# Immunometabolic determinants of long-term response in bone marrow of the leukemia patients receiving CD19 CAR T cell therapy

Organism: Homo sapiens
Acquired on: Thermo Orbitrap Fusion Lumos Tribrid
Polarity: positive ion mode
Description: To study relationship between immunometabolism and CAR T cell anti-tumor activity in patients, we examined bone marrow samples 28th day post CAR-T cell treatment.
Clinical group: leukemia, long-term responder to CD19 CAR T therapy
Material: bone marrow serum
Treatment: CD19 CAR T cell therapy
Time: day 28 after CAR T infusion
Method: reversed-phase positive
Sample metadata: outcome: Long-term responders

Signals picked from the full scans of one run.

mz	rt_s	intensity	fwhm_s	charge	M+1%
178.2870	580	2.1e6	2	-	-
147.0805	580	2.0e6	3	-	-
571.9029	580	1.6e6	7	2	75
454.8296	580	1.5e6	6	2	53
754.5088	580	1.3e6	3	-	-
223.1331	580	1.1e6	3	-	-
265.1435	580	7.9e5	3	-	-
563.7286	580	1.3e6	6	3	98
101.0116	580	7.7e5	23	-	-
463.8444	581	2.2e6	7	2	37
465.8204	581	7.9e5	7	-	-
116.9619	581	5.5e6	10	-	-
697.4895	581	4.4e6	9	2	76
441.3298	581	2.5e6	7	2	48
349.1085	581	2.3e6	2	-	-
348.1106	581	2.1e6	2	-	-
452.2775	581	1.2e6	2	-	-
814.5627	581	9.3e5	6	2	70
549.8900	582	1.8e6	7	1	30
549.0535	582	1.3e6	7	3	100
864.6249	583	4.1e6	7	1	47
627.1017	583	7.4e5	6	3	127
677.9540	583	7.3e5	10	2	83
667.4651	583	7.1e5	7	-	-
675.4760	583	5.2e6	8	2	75
300.1254	583	2.3e6	3	2	54
299.6259	583	2.1e6	3	-	-
432.8164	583	1.1e6	6	2	62
564.3059	583	1.0e6	3	-	-
582.8940	583	9.5e5	7	-	-
599.2428	583	9.3e5	2	-	-
560.8805	583	8.7e5	7	2	86
178.2868	584	1.6e6	5	-	-
792.5489	584	1.1e6	11	2	99
534.7125	584	1.1e6	7	-	-
644.9502	584	9.5e5	7	-	-
550.3913	584	8.8e5	8	-	-
539.3694	584	8.2e5	7	-	-
630.4787	584	3.9e6	7	1	37
654.4666	584	1.8e6	8	-	-
327.2147	584	1.0e6	4	-	-
199.1693	585	3.5e6	3	-	-
366.2850	585	2.2e6	2	-	-
771.0376	585	1.9e6	8	2	49
527.8766	585	1.9e6	7	2	53
349.2585	585	1.2e6	2	-	-
371.2405	585	1.1e6	2	-	-
154.9902	585	9.6e5	75	-	-
666.9630	585	7.9e5	9	-	-
534.3777	585	1.5e6	5	-	-
110.0200	585	1.1e6	46	-	-
1054.7450	585	7.4e5	6	1	57
518.3242	586	3.3e6	7	1	33
490.2802	586	1.4e6	3	-	-
597.7513	586	1.2e6	7	3	107
538.8677	586	1.2e6	6	-	-
655.9412	586	9.2e5	8	2	62
633.9279	586	8.5e5	7	1	37
654.9680	586	8.4e5	8	-	-
770.5360	586	2.0e6	7	1	47
622.9369	586	1.4e6	6	2	71
516.8544	586	1.2e6	7	2	52
112.5195	586	1.1e6	3	-	-
519.7023	586	1.0e6	8	3	136
505.0271	586	1.0e6	7	3	82
411.1820	586	9.9e5	3	-	-
645.4509	586	7.6e5	8	-	-
431.3157	587	5.5e6	3	1	33
115.9640	587	4.5e6	5	-	-
123.0804	587	2.9e6	13	-	-
749.0248	587	2.8e6	7	2	53
178.2897	587	2.5e6	7	-	-
478.2931	587	2.1e6	3	-	-
113.9636	587	1.9e6	99	-	-
505.8634	587	1.8e6	7	2	86
297.2427	587	1.4e6	3	-	-
1010.7187	587	1.2e6	5	1	48
583.0759	587	1.1e6	8	3	131
279.2319	587	1.1e6	3	-	-
342.3002	587	7.7e5	3	-	-
292.1097	588	2.1e6	2	-	-
285.0945	588	1.3e6	5	-	-
583.2113	588	1.1e6	3	-	-
385.2736	588	1.1e6	2	-	-
582.2125	588	9.6e5	2	-	-
548.2749	588	8.0e5	2	-	-
612.7609	588	7.2e5	8	-	-
586.4526	588	2.8e6	6	1	31
291.6102	588	1.7e6	2	-	-
283.6301	588	8.0e5	4	-	-
200.2009	589	3.3e6	2	-	-
748.5233	589	3.3e6	8	1	46
600.9241	589	1.5e6	8	2	58
101.0115	589	8.6e5	6	-	-
726.5102	589	5.0e6	7	2	70
611.9147	589	1.1e6	8	2	84
568.3991	589	1.0e6	9	3	130
583.7446	589	7.6e5	4	-	-
704.9989	590	3.8e6	7	-	-
966.6926	590	1.9e6	6	1	53
483.8505	590	1.6e6	8	2	60
631.7741	590	8.1e5	6	-	-
156.9906	590	2.9e6	91	-	-
112.5196	590	1.2e6	11	-	-
553.7252	590	1.2e6	9	3	125
494.8414	590	7.8e5	8	-	-
178.2878	591	2.3e6	3	-	-
280.1091	591	1.2e6	2	-	-
704.4971	591	5.0e6	8	1	36
508.3761	591	3.2e6	13	-	-
279.6098	591	1.2e6	2	-	-
589.9017	591	1.1e6	6	-	-
822.0723	591	9.9e5	8	2	52
361.2740	591	8.9e5	3	-	-
267.1721	591	8.7e5	3	-	-
610.9416	591	7.1e5	9	-	-
512.3345	592	4.8e6	3	1	24
204.1383	592	3.9e6	3	-	-
235.1694	592	3.3e6	3	-	-
239.1643	592	2.9e6	3	-	-
283.0789	592	1.1e6	4	-	-
706.0019	592	9.2e5	7	-	-
695.9837	592	8.6e5	8	2	66
922.6666	593	2.5e6	6	1	53
578.9106	593	1.7e6	6	2	58
461.8376	593	1.7e6	5	2	55
799.5573	593	1.6e6	6	2	63
539.0500	593	1.5e6	7	-	-
557.3989	593	1.2e6	6	-	-
249.1850	593	9.8e5	3	-	-
673.9709	593	8.2e5	8	-	-
548.3842	593	7.7e5	5	-	-
268.1091	593	1.8e6	3	-	-
337.2737	593	1.4e6	3	-	-
267.6099	593	1.3e6	3	-	-
472.8282	593	7.0e5	8	-	-
395.2770	593	6.9e5	2	-	-
632.1082	593	6.9e5	11	-	-
470.3505	594	4.6e6	7	2	63
675.5434	594	1.7e6	86	-	-
178.2906	594	1.5e6	5	-	-
178.2862	594	1.5e6	2	-	-
602.7580	594	1.3e6	6	-	-
617.0986	594	1.1e6	6	3	72
524.7088	594	1.1e6	3	-	-
509.3795	594	1.1e6	11	-	-
447.3469	594	8.1e5	4	-	-
652.4596	594	7.6e5	7	2	65
777.5438	594	1.9e6	7	2	94
556.8976	594	1.6e6	7	-	-
542.4264	594	1.4e6	5	1	27
539.3842	594	1.3e6	6	-	-
101.0115	594	1.1e6	8	-	-
567.8885	594	1.0e6	6	1	24
141.9586	594	9.0e5	61	-	-
662.9490	594	8.5e5	7	-	-
674.4719	594	8.0e5	8	-	-
115.9640	595	5.0e6	9	-	-
439.8245	595	1.2e6	6	-	-
474.3062	595	1.0e6	3	-	-
684.9618	595	1.0e6	9	-	-
437.3264	595	8.7e5	2	-	-
448.8393	595	8.7e5	7	2	32
878.6405	595	3.3e6	7	-	-
535.3858	595	9.5e5	9	-	-
525.0432	595	7.7e5	4	-	-
660.9730	596	4.1e6	8	2	57
688.5207	596	3.6e6	7	1	43
117.9595	596	1.9e6	90	-	-
545.8756	596	1.1e6	6	2	44
651.9578	596	1.1e6	8	-	-
182.9852	596	7.9e5	55	-	-
630.4461	596	7.7e5	7	2	56
663.4514	596	7.2e5	10	-	-
448.3376	597	1.9e6	7	1	15
587.7480	597	1.2e6	6	3	99
528.3086	598	3.8e6	3	1	32
123.0804	598	2.6e6	4	-	-
534.8847	598	1.7e6	7	-	-
757.0356	598	7.9e5	8	-	-
733.5181	598	4.2e6	8	1	44
755.5324	598	3.1e6	8	2	84
101.5087	598	2.4e6	28	-	-
178.2868	598	1.9e6	2	-	-
879.6440	598	1.5e6	8	-	-
573.0722	598	1.3e6	8	3	96
629.9450	598	1.3e6	7	-	-
292.2565	598	8.9e5	2	-	-
513.3731	598	8.0e5	6	-	-
113.0167	599	2.4e6	34	-	-
416.2645	599	2.2e6	3	-	-
607.9324	599	1.2e6	8	2	95
640.9356	599	1.1e6	7	2	68
444.2957	599	1.0e6	3	-	-
399.2379	599	9.0e5	3	-	-
421.2202	599	8.7e5	3	-	-
1068.7611	599	8.0e5	7	-	-
834.6142	599	4.1e6	7	1	46
275.6256	599	1.5e6	6	-	-
558.7313	599	1.2e6	7	-	-
